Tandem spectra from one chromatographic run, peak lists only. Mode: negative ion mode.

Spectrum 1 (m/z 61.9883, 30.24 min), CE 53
very strong, over 50% | 61.9884

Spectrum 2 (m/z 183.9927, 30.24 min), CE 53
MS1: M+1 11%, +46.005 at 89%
very strong, over 50% | 68.9958	69.9992
strong, 20 to 50% | 113.9903
medium, 5 to 20% | 112.9872
weak, up to 5% | 137.9074	137.1029	117.0373

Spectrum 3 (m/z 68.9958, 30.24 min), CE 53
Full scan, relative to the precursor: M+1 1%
very strong, over 50% | 63.1965	62.1489

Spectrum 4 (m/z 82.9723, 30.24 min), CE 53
very strong, over 50% | 56.2784	55.2623	60.0157	52.3646	51.3861

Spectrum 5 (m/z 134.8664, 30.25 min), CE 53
very strong, over 50% | 134.8670
strong, 20 to 50% | 92.0261	65.0145
medium, 5 to 20% | 121.9053	127.9064	75.9539	53.9513

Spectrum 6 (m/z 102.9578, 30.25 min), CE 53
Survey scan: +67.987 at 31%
very strong, over 50% | 61.9885	91.9927	101.3258
strong, 20 to 50% | 58.9858

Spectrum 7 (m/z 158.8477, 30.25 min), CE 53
very strong, over 50% | 68.9959	84.0320	67.0071	120.9926	59.9219

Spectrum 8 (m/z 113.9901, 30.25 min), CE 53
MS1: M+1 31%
very strong, over 50% | 68.9959	69.9994
strong, 20 to 50% | 91.9923	61.9103

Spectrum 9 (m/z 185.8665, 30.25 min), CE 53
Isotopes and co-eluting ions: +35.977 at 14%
very strong, over 50% | 61.9883	139.8739	91.9882	117.0950
strong, 20 to 50% | 91.9935	83.9955	77.0545	76.1067	53.9033

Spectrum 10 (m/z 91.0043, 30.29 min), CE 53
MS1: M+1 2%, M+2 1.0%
very strong, over 50% | 76.9327	72.4562	58.1137

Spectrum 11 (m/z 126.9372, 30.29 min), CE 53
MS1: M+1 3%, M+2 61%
very strong, over 50% | 82.9465
medium, 5 to 20% | 91.9914	59.0139	101.1235

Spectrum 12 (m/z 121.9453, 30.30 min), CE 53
very strong, over 50% | 61.9883
weak, up to 5% | 118.9155	71.2454	84.2207	73.3298	56.3217	56.1354

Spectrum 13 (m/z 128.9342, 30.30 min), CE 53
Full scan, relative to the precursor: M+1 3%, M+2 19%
very strong, over 50% | 84.9437
medium, 5 to 20% | 91.9927	91.9874	96.9372	76.9403	65.9808	105.9275

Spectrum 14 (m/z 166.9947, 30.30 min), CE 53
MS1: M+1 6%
very strong, over 50% | 68.9958
strong, 20 to 50% | 91.9910
medium, 5 to 20% | 152.9696	71.0799

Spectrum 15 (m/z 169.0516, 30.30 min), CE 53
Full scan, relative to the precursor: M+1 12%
very strong, over 50% | 91.9926	83.0142	85.0300	157.1454

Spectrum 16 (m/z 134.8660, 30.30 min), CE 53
very strong, over 50% | 134.8667
strong, 20 to 50% | 92.0262
medium, 5 to 20% | 106.8479	91.9888	65.0146	55.0044

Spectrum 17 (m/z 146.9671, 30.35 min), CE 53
very strong, over 50% | 61.9884

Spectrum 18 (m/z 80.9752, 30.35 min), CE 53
very strong, over 50% | 56.6925

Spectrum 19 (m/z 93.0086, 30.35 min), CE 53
very strong, over 50% | 93.0106	65.0146
strong, 20 to 50% | 64.0067
medium, 5 to 20% | 53.9283

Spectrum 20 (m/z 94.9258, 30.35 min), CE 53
very strong, over 50% | 94.9259	91.9913
strong, 20 to 50% | 61.0814
medium, 5 to 20% | 50.0412

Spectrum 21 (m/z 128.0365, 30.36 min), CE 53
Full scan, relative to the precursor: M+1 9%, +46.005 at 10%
very strong, over 50% | 128.0372	102.5909	118.2625	100.6499	64.5898	70.3239	69.6798	119.2195	69.2355	59.0812

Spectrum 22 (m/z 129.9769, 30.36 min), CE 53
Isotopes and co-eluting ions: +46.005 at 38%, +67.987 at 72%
very strong, over 50% | 61.9883
medium, 5 to 20% | 73.4390	66.0104	58.1285	69.7826	50.7445	54.0838	52.3155

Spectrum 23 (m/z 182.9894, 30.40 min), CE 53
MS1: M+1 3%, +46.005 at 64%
very strong, over 50% | 68.9959
strong, 20 to 50% | 112.9871

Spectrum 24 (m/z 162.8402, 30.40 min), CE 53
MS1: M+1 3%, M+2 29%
very strong, over 50% | 61.9883	162.8405
weak, up to 5% | 91.9913	87.0916

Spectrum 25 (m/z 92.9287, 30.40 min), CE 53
very strong, over 50% | 92.9292	65.0145
strong, 20 to 50% | 65.9987	64.0067

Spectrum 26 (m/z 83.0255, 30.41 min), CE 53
very strong, over 50% | 83.0255
medium, 5 to 20% | 68.6803
weak, up to 5% | 62.0573

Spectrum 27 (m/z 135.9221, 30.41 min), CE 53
very strong, over 50% | 61.9883
medium, 5 to 20% | 91.9897	98.0321
weak, up to 5% | 59.0734

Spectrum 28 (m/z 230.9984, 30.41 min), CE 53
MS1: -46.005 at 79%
very strong, over 50% | 68.9958
strong, 20 to 50% | 91.9909
medium, 5 to 20% | 138.9131	85.4397	57.0897	63.2126

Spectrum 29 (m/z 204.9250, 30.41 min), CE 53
very strong, over 50% | 61.9884
medium, 5 to 20% | 91.9886	91.9933	157.0307	79.9578

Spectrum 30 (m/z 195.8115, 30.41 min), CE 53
very strong, over 50% | 160.8433	61.9883	195.8121
strong, 20 to 50% | 68.9060	108.1365	67.0464

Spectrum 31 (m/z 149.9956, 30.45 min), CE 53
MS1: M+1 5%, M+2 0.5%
very strong, over 50% | 149.9957
strong, 20 to 50% | 106.0060
medium, 5 to 20% | 136.8488	91.9906

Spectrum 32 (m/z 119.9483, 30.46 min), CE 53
very strong, over 50% | 61.9884

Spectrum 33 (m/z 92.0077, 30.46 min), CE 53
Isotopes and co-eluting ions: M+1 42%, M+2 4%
very strong, over 50% | 91.9919

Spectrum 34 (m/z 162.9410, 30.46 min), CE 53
very strong, over 50% | 61.9883
weak, up to 5% | 118.9939	86.0722	78.9116	111.9967	59.9741

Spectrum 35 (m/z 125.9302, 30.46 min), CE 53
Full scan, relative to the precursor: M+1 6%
very strong, over 50% | 125.9304
strong, 20 to 50% | 86.7112	61.9884	107.3014	67.9255
medium, 5 to 20% | 61.7649	51.8062

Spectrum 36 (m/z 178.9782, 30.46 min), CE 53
very strong, over 50% | 84.9912
strong, 20 to 50% | 91.9888	91.9939
medium, 5 to 20% | 95.8689	122.0858

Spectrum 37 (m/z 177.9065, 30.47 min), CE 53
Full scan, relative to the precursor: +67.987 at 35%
very strong, over 50% | 61.9883
medium, 5 to 20% | 91.9926	92.9293	99.9272

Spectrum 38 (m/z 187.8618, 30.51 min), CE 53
very strong, over 50% | 61.9884	141.8694
strong, 20 to 50% | 159.8800
medium, 5 to 20% | 187.8620	91.9917

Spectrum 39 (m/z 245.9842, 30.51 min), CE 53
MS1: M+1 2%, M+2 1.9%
very strong, over 50% | 61.9884

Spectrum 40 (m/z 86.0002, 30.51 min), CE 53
very strong, over 50% | 86.0002
weak, up to 5% | 84.1285	82.4561	51.6785	54.8939

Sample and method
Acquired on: Thermo Q Exactive Orbitrap
Study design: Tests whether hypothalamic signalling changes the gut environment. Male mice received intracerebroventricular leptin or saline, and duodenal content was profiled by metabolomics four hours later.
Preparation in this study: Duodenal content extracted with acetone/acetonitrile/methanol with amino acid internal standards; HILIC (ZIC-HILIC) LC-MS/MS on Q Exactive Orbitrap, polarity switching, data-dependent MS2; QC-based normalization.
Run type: pooled QC
Sample: treatment group: Quality Control; sample source: Quality Control; chromatography: HILIC; Merck SeQuant ZIC-HILIC (150 x 2.1 mm, 5 µm)
Data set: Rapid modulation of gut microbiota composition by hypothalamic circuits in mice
